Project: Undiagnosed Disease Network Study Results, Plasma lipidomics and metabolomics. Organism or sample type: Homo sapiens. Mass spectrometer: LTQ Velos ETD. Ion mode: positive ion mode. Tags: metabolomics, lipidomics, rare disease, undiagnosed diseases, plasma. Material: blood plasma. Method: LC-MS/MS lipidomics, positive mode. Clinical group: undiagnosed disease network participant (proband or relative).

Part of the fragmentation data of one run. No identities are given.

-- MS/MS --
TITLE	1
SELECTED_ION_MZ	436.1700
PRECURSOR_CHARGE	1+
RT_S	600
[163.0605 141]
[165.0570 76]
[237.0793 844]
[238.0794 308]
[239.0758 999]
[387.1162 41]

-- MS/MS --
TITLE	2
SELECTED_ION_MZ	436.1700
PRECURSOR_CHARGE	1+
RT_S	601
[237.0107 111]
[238.0896 54]
[239.0408 155]
[386.2423 60]
[387.0632 999]
[418.4686 56]
[419.0834 208]

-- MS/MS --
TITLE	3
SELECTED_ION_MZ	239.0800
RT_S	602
[122.0490 59]
[133.1037 679]
[137.1436 108]
[163.1951 254]
[177.1879 91]
[179.0860 204]
[197.1237 233]
[209.0796 57]
[221.2004 999]
[224.1369 164]

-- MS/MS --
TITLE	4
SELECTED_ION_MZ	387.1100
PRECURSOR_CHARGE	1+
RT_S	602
[149.0447 114]
[151.0414 55]
[163.0603 999]
[164.0598 138]
[165.0569 505]
[181.0708 191]
[183.0672 90]
[281.0508 70]
[282.0508 43]
[283.0481 286]
[299.0402 47]
[301.0588 180]
[387.1146 63]

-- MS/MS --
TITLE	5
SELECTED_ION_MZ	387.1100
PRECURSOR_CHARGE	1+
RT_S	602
[162.9846 999]
[164.0211 261]
[165.0166 662]
[181.0263 62]
[283.0650 64]

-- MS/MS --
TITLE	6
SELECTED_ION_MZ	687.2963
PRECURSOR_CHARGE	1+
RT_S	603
[198.9921 181]
[331.0857 210]
[387.1484 625]
[519.1094 134]
[575.1719 747]
[631.2340 999]
[687.2968 263]

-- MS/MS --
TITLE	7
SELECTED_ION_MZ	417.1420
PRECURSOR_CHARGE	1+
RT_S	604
[94.9829 223]
[135.0621 375]
[278.1268 213]
[319.9855 232]
[328.9613 592]
[346.9739 999]
[357.1470 666]
[382.2458 201]

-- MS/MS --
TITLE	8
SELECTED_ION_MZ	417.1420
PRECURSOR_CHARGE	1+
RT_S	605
[195.1309 192]
[241.2797 140]
[287.1275 99]
[293.1299 106]
[297.3275 148]
[305.3022 266]
[313.0584 109]
[327.0509 116]
[329.0588 286]
[357.0999 451]
[359.1406 246]
[361.2107 212]
[381.3098 107]
[385.2400 111]
[398.2980 115]
[399.2148 999]
[400.1507 360]
[400.9466 129]

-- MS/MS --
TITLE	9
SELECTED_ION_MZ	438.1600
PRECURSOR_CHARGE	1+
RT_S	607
[238.1461 40]
[239.0829 171]
[240.1920 46]
[241.0702 90]
[388.1917 122]
[389.0660 999]
[420.4044 92]
[421.1033 275]

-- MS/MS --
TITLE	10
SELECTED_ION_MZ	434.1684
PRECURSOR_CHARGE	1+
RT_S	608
[237.0081 285]
[385.0043 999]
[416.9070 242]

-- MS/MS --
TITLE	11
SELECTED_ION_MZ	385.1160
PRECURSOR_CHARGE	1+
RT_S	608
[149.0447 108]
[163.0603 999]
[181.0710 175]
[237.0792 48]
[281.0509 246]
[297.0451 45]
[299.0613 145]

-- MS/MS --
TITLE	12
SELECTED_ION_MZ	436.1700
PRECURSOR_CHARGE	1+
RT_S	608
[163.0605 149]
[165.0567 46]
[237.0792 811]
[238.0791 269]
[239.0756 999]
[387.1213 48]

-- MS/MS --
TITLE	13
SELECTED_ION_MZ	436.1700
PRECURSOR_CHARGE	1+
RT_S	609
[237.1170 125]
[238.1268 52]
[239.0727 151]
[387.1248 999]
[418.9028 275]

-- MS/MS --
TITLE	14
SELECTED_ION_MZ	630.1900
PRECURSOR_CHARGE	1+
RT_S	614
[223.2213 452]
[225.0725 243]
[357.1559 363]
[371.0364 921]
[372.1162 623]
[373.1366 999]
[447.0968 863]
[510.2770 161]
[545.2021 372]
[570.3326 314]
[575.2002 163]
[583.2806 195]
[586.9269 236]
[594.3429 176]
[595.1935 743]
[611.8596 448]
[612.5900 512]
[613.3331 294]

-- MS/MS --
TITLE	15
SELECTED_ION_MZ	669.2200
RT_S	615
[369.2015 99]
[557.1719 64]
[583.9519 157]
[587.3247 48]
[593.1510 49]
[609.2218 48]
[611.1807 80]
[613.1926 999]
[620.0330 88]
[633.1107 88]
[637.3448 49]
[650.3893 75]
[651.3425 426]
[652.2621 69]

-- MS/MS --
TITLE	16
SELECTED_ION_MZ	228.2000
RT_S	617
[175.0543 388]
[193.0582 962]
[210.1496 181]
[211.1054 999]

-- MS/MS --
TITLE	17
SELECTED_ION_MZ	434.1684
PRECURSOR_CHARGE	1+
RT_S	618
[237.0609 300]
[385.0780 999]
[415.3563 53]
[416.4790 144]
[417.1214 219]

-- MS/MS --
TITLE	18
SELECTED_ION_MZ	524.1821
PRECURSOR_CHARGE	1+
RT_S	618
[104.1068 412]
[163.0603 72]
[184.0732 999]
[237.0789 200]
[253.0740 146]
[327.0928 321]
[341.0175 215]
[355.0692 61]
[359.0284 159]
[429.0882 206]
[506.3599 97]

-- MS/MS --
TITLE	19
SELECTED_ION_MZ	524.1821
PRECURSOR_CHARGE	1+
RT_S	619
[183.9877 56]
[429.0666 209]
[475.0323 999]
[506.3719 222]

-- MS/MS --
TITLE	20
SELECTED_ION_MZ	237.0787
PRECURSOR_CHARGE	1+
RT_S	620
[95.0852 43]
[104.0929 343]
[105.1050 125]
[123.1653 96]
[127.0502 40]
[135.0661 60]
[163.1249 54]
[177.1252 286]
[179.1593 167]
[191.1148 71]
[195.2173 102]
[205.2487 54]
[209.2520 65]
[219.2497 999]

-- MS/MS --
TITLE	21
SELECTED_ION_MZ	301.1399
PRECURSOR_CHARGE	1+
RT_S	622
[123.0144 76]
[173.1434 65]
[197.1111 42]
[227.2593 54]
[240.1656 999]
[241.0670 77]
[245.1051 48]
[269.2031 47]
[283.1333 169]

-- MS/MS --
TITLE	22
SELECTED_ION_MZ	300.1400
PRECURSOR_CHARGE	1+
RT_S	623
[113.0828 68]
[114.0984 47]
[138.1755 65]
[153.1901 45]
[174.8805 54]
[200.0636 40]
[204.0254 55]
[223.0941 52]
[240.0757 110]
[245.2052 83]
[253.1158 209]
[254.1018 41]
[258.2342 171]
[283.2693 999]
[285.1272 51]

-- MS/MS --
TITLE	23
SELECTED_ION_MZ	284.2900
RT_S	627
[164.9209 999]
[204.9041 406]

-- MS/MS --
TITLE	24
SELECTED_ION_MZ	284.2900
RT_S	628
[124.0112 169]
[126.9140 89]
[155.0113 102]
[170.0883 82]
[178.1570 90]
[185.0450 114]
[209.1057 105]
[210.2273 94]
[211.0884 150]
[224.0680 298]
[226.2253 226]
[227.0195 94]
[239.1732 182]
[240.0905 190]
[242.2580 98]
[248.2258 169]
[266.1400 999]
[267.0809 578]

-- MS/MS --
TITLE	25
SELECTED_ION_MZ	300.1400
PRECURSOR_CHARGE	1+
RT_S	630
[111.0816 74]
[116.0125 137]
[139.8528 172]
[159.9764 67]
[168.0820 153]
[179.1646 97]
[208.8681 57]
[240.0271 122]
[242.2441 79]
[249.2140 52]
[255.7724 113]
[268.2331 106]
[270.9440 75]
[282.3461 999]
[283.2033 804]

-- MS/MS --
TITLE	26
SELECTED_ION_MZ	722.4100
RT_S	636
[100.8567 6]
[138.1406 8]
[155.8331 7]
[164.9216 8]
[177.1126 8]
[184.0731 55]
[213.1247 62]
[247.2056 16]
[291.2318 21]
[380.4374 19]
[457.1137 6]
[532.2780 154]
[654.5730 15]
[664.2803 23]
[722.4099 999]

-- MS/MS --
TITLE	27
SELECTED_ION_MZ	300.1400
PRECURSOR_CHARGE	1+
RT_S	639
[114.1096 76]
[121.0909 151]
[168.1695 85]
[168.9819 172]
[196.9209 49]
[237.2574 51]
[240.0114 69]
[242.0926 514]
[245.0472 120]
[264.2979 118]
[270.1773 217]
[282.1437 999]
[283.0322 638]

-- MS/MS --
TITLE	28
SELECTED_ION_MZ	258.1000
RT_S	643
[140.9435 57]
[154.9822 44]
[169.9789 52]
[173.0882 59]
[187.2004 47]
[198.0389 101]
[201.0968 75]
[215.0037 75]
[216.0248 70]
[240.0761 552]
[241.0768 999]
[249.8551 47]

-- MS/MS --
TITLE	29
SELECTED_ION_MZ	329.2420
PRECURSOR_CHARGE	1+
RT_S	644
[123.1475 155]
[136.9536 422]
[181.1194 268]
[183.1060 340]
[186.0864 347]
[187.1784 244]
[197.0433 366]
[239.1296 226]
[251.1352 219]
[253.0468 449]
[255.1510 890]
[258.2139 169]
[268.2753 999]
[271.0484 134]
[283.2370 262]
[310.3186 234]
[311.3587 933]
[312.2914 203]

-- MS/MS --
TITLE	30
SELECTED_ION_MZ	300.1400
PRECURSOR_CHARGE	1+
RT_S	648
[72.0825 143]
[113.0851 66]
[123.0217 86]
[126.1034 110]
[135.9652 115]
[137.0272 299]
[149.1844 163]
[164.8642 136]
[167.1110 55]
[168.1279 119]
[197.9625 220]
[210.2548 386]
[211.0961 61]
[242.1282 246]
[264.9197 241]
[266.1882 166]
[282.2187 933]
[283.3386 999]

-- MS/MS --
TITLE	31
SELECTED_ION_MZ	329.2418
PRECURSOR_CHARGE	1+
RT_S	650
[122.9703 104]
[137.0395 212]
[138.0515 89]
[181.2153 112]
[183.0660 183]
[186.0956 192]
[197.1340 163]
[206.1642 65]
[251.1424 102]
[253.1242 276]
[255.1614 515]
[268.2474 647]
[268.9804 78]
[269.7881 94]
[283.2169 90]
[297.2620 68]
[311.2921 999]
[312.2853 438]

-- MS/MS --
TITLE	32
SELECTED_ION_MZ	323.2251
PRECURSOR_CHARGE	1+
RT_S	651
[122.9374 120]
[137.0214 99]
[151.1197 76]
[161.1026 78]
[175.0646 127]
[193.0497 106]
[209.0534 135]
[217.2218 74]
[223.1069 77]
[235.0908 135]
[262.1437 112]
[263.1033 343]
[265.0337 195]
[277.1981 174]
[281.1974 252]
[286.9798 90]
[305.1255 999]
[306.1488 151]

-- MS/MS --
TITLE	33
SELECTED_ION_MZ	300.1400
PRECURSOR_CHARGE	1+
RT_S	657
[111.0067 55]
[119.0201 61]
[143.0425 49]
[165.0426 55]
[168.1528 117]
[172.0800 77]
[183.0089 74]
[191.0632 92]
[209.1682 63]
[233.1992 47]
[240.0438 110]
[242.9142 65]
[254.0656 63]
[255.2634 44]
[265.2072 108]
[277.8362 123]
[282.1674 515]
[283.0561 999]

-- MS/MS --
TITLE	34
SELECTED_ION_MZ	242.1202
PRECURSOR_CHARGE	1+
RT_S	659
[81.0778 129]
[101.0651 135]
[122.9189 164]
[126.0582 160]
[126.9694 95]
[143.0275 89]
[147.9724 112]
[169.0897 124]
[184.2191 230]
[196.1335 266]
[198.0479 376]
[200.1443 205]
[206.1224 88]
[207.1379 235]
[213.8465 94]
[223.1770 140]
[224.2564 882]
[225.1779 999]

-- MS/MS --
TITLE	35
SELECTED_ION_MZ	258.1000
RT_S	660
[121.9989 43]
[123.0404 44]
[145.1361 157]
[170.0776 70]
[173.8597 59]
[181.0347 42]
[198.0714 158]
[199.0898 103]
[212.2507 58]
[215.2469 45]
[239.2406 109]
[240.1762 480]
[241.2322 999]

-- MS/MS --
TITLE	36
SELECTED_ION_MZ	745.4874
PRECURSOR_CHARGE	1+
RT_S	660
[123.0412 142]
[143.1089 117]
[184.0392 120]
[184.0735 449]
[219.1741 999]
[249.1836 125]
[261.8169 102]
[298.1389 125]
[314.9443 104]
[357.1442 184]
[371.1685 128]
[378.8218 113]
[415.4918 95]
[422.8570 145]
[559.7031 130]
[667.4767 130]
[696.5908 123]
[714.9911 121]

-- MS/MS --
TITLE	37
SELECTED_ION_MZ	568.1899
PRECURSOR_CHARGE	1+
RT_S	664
[149.0445 145]
[191.1278 71]
[223.0638 382]
[225.0441 92]
[225.7666 73]
[237.0793 870]
[266.9979 118]
[281.0513 669]
[285.0101 192]
[299.0620 412]
[341.0191 184]
[344.9759 96]
[355.0695 999]
[359.0289 112]
[371.1016 80]
[388.9011 61]
[415.0391 168]
[476.1924 58]

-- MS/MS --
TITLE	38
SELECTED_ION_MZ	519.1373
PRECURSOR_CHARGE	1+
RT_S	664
[147.0655 196]
[149.0446 652]
[167.0561 70]
[221.0837 123]
[223.0633 56]
[239.0944 51]
[281.0508 999]
[299.0610 670]
[326.9647 194]
[341.0168 141]
[344.9755 270]
[359.0270 106]
[415.0360 262]

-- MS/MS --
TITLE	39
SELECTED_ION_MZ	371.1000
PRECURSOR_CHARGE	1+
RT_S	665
[149.0449 51]
[266.9990 552]
[281.0512 101]
[285.0097 999]
[299.0612 53]
[355.0699 818]

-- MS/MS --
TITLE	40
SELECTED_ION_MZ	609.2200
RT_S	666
[164.8728 288]
[231.0589 121]
[327.4012 122]
[328.9447 169]
[334.9215 122]
[372.2552 184]
[504.8952 333]
[514.0492 158]
[523.9350 129]
[527.2808 181]
[534.9666 165]
[548.2076 157]
[549.4301 201]
[551.0964 591]
[553.3775 282]
[563.2759 218]
[591.5012 999]
[592.6218 645]

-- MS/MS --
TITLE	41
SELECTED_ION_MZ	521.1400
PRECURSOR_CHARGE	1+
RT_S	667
[281.0709 198]
[282.0482 170]
[283.0691 277]
[299.0289 51]
[300.9840 57]
[504.2599 60]
[505.0918 999]

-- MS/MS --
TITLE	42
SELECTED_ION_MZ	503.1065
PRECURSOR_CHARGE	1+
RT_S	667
[147.0656 314]
[149.0448 999]
[167.0554 112]
[221.0843 261]
[239.0952 68]
[281.0510 959]
[299.0615 601]
[326.9657 303]
[341.0175 225]
[344.9763 357]
[359.0285 156]
[415.0367 537]

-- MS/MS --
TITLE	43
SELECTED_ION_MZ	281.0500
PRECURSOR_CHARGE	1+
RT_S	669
[123.0219 92]
[151.0509 162]
[203.1975 66]
[204.9330 215]
[206.0910 202]
[207.0440 299]
[217.1822 60]
[220.2404 69]
[221.1318 76]
[223.2191 89]
[235.2781 110]
[245.2509 192]
[253.2392 85]
[262.2584 104]
[263.1840 999]
[264.1722 141]
[265.0377 248]
[267.0275 201]

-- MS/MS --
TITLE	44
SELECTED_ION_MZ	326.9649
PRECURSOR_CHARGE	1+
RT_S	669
[215.0702 18]
[311.9403 11]
[326.9651 999]

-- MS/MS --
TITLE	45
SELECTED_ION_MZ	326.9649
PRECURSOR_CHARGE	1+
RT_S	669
[132.9933 432]
[143.0200 166]
[196.1741 114]
[196.9745 193]
[215.0902 378]
[221.2155 281]
[228.1963 183]
[234.2503 175]
[237.2982 135]
[239.2531 222]
[251.0924 618]
[263.2594 208]
[271.3003 134]
[281.2177 157]
[284.9379 152]
[299.2043 120]
[309.1698 999]
[310.0703 241]

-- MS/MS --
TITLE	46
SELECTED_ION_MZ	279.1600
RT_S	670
[149.0231 999]

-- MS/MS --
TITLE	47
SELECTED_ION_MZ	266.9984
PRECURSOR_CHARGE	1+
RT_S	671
[93.0798 6]
[119.0057 7]
[129.0733 19]
[145.1040 25]
[164.0814 7]
[169.0858 9]
[176.1080 8]
[250.9688 21]
[266.9992 999]

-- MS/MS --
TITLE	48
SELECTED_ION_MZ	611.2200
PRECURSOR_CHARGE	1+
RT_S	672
[227.0133 72]
[311.1776 94]
[355.0356 290]
[356.0358 176]
[381.1049 128]
[404.2374 104]
[453.3889 100]
[506.1407 143]
[526.1520 345]
[537.3771 111]
[551.4324 450]
[553.1475 202]
[575.3148 143]
[592.6280 281]
[593.5010 999]
[594.4176 175]
[597.3606 89]
[601.8170 115]

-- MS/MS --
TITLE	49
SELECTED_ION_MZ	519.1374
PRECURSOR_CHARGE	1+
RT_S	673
[102.1080 55]
[147.0659 203]
[149.0449 519]
[163.0601 154]
[221.0836 148]
[270.8586 47]
[281.0508 999]
[281.3068 59]
[299.0612 560]
[326.9664 160]
[341.0178 101]
[344.9750 239]
[359.0270 130]
[415.0362 368]
[489.0887 59]
[517.1015 58]

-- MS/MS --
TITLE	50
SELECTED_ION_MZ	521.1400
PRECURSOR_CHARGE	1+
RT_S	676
[280.9825 180]
[282.0151 103]
[282.9938 195]
[298.9810 42]
[417.0157 65]
[502.3876 108]
[503.4127 127]
[504.9567 999]

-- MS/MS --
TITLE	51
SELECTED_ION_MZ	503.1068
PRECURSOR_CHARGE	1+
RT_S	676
[147.0655 343]
[149.0447 988]
[167.0551 104]
[221.0841 256]
[239.0952 69]
[281.0510 999]
[299.0615 609]
[326.9655 298]
[341.0175 264]
[344.9760 374]
[359.0284 148]
[415.0365 565]

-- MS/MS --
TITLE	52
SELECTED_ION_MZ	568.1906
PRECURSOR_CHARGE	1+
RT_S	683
[338.2763 243]
[371.0049 381]
[430.2050 44]
[476.2926 667]
[508.1432 49]
[519.0397 999]
[549.4047 46]
[550.3328 181]
[551.3669 164]

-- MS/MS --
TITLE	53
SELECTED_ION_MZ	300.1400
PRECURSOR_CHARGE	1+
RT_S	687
[87.9371 71]
[114.0757 133]
[121.8748 53]
[129.0651 72]
[164.1849 61]
[166.2105 50]
[167.0909 120]
[212.1992 58]
[225.1472 95]
[239.8690 78]
[254.1872 63]
[264.2758 71]
[265.2121 129]
[270.2604 55]
[282.3069 416]
[283.1632 999]
[283.8691 51]
[290.2339 56]

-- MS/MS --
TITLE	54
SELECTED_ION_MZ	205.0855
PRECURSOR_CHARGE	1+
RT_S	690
[100.0138 50]
[205.0861 999]

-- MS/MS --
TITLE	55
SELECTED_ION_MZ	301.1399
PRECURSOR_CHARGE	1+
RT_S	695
[170.9674 54]
[173.2220 47]
[189.0468 136]
[240.1947 999]
[241.1742 96]
[245.2328 111]
[257.2597 47]
[284.1505 101]

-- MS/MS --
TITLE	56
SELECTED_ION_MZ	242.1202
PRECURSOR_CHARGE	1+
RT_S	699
[57.0838 59]
[92.9427 84]
[123.1199 89]
[140.0885 114]
[179.1776 45]
[182.1284 885]
[183.0270 79]
[184.0005 42]
[194.1579 46]
[196.1130 147]
[200.0013 128]
[206.1824 143]
[207.1467 47]
[223.0719 202]
[224.0202 999]
[225.1083 722]

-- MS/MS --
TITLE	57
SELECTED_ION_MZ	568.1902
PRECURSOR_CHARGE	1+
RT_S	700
[371.0725 467]
[438.2310 58]
[476.3483 72]
[482.9219 120]
[483.6890 55]
[505.2416 48]
[508.1568 154]
[510.3513 46]
[517.6533 49]
[519.0264 999]
[521.4840 46]
[532.2662 69]
[533.2542 51]
[549.3723 165]
[550.3643 221]
[551.3404 390]

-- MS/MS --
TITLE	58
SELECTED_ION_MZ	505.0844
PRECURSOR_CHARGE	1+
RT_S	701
[281.1027 243]
[281.9990 105]
[283.0416 260]
[301.0016 81]
[391.1540 58]
[400.9176 152]
[414.8595 77]
[416.8542 242]
[419.9296 65]
[431.1914 56]
[445.2770 140]
[447.0168 120]
[469.1898 93]
[486.3874 256]
[487.3382 536]
[488.8792 999]
[495.6876 97]
[496.8388 853]

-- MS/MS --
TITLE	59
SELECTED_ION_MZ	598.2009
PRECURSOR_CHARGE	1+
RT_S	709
[147.0655 138]
[149.0447 420]
[163.0604 424]
[181.0708 77]
[221.0841 145]
[237.0792 999]
[253.0735 78]
[281.0509 885]
[299.0614 619]
[311.0977 214]
[326.9664 108]
[327.0928 530]
[341.0173 292]
[344.9760 108]
[355.0695 85]
[359.0282 187]
[415.0364 794]
[503.1073 150]

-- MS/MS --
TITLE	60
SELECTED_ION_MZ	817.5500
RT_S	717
[219.0821 97]
[576.1234 999]
[631.6555 208]
[632.2691 780]
[688.2498 165]
[800.5717 47]

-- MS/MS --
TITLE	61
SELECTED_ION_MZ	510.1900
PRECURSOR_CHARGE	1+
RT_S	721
[237.0792 999]
[238.0796 361]
[239.0757 760]

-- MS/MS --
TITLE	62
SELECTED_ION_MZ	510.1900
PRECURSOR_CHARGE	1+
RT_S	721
[237.0649 156]
[238.0616 60]
[239.0888 167]
[459.9716 56]
[461.1013 999]

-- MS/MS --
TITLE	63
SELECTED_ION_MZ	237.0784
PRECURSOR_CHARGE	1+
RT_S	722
[73.0919 76]
[81.0920 53]
[103.9790 947]
[123.0433 57]
[135.1464 64]
[137.0831 226]
[149.0795 142]
[165.0164 214]
[170.9838 187]
[179.2211 177]
[181.1386 276]
[187.1476 102]
[191.1414 129]
[195.1008 127]
[195.9902 81]
[203.0449 78]
[207.0765 167]
[219.2131 999]

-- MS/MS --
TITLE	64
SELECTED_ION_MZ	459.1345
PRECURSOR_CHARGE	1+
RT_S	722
[149.0449 51]
[163.0605 204]
[221.0845 125]
[237.0793 999]
[281.0513 62]
[285.0098 41]
[355.0701 121]

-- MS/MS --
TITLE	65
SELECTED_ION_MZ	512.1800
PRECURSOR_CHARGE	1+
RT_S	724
[237.0792 448]
[238.0796 302]
[239.0757 999]
[240.0770 263]
[241.0721 240]

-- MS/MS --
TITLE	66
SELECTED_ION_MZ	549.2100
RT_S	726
[273.9018 57]
[319.2020 70]
[327.2568 65]
[359.2440 71]
[385.3175 81]
[413.0662 112]
[461.1319 137]
[461.9278 74]
[475.0730 86]
[489.4947 195]
[503.1657 71]
[513.2750 129]
[517.2913 127]
[530.7628 321]
[531.5008 487]
[532.5698 55]
[540.7574 999]
[541.3896 280]

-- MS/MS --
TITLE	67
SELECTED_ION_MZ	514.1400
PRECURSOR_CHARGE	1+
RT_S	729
[238.9989 141]
[239.9617 78]
[240.9955 119]
[464.2011 90]
[465.0413 999]
[497.2292 45]

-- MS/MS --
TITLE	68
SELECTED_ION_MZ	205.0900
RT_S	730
[104.0702 165]
[105.0735 103]
[114.8953 52]
[135.0925 65]
[159.1175 72]
[163.1109 69]
[191.0012 999]
[192.0000 277]

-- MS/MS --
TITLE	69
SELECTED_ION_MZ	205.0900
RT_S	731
[104.0507 260]
[148.9292 879]
[163.1654 114]
[177.1513 61]
[187.1779 219]
[190.9841 999]
[191.9953 145]
[194.0196 48]

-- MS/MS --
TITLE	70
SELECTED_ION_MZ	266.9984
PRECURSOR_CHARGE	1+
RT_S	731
[109.0440 108]
[122.0949 102]
[123.0600 309]
[127.0531 103]
[128.9798 149]
[151.1307 145]
[169.0849 399]
[176.0259 411]
[193.1461 152]
[203.1666 118]
[207.1580 159]
[209.1626 186]
[210.9770 156]
[221.1770 129]
[225.0423 165]
[231.1652 108]
[238.9888 114]
[249.1185 999]

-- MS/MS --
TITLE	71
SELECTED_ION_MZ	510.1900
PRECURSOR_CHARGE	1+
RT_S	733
[237.0791 999]
[238.0798 305]
[239.0756 765]

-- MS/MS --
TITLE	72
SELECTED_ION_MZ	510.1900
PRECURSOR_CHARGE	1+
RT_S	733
[237.0695 123]
[238.0574 51]
[239.1540 139]
[461.0580 999]

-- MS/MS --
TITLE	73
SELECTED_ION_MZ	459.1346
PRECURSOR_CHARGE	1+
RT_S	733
[149.0448 44]
[163.0604 188]
[221.0843 114]
[237.0793 999]
[281.0511 55]
[355.0698 104]

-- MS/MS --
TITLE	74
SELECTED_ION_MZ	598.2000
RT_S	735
[147.0655 96]
[149.0449 286]
[163.0605 302]
[221.0842 112]
[237.0794 878]
[253.0741 263]
[281.0511 936]
[299.0616 594]
[311.0978 171]
[326.9688 45]
[327.0930 999]
[341.0177 210]
[344.9756 46]
[355.0699 149]
[359.0285 144]
[415.0368 639]
[429.0879 128]
[503.1074 285]
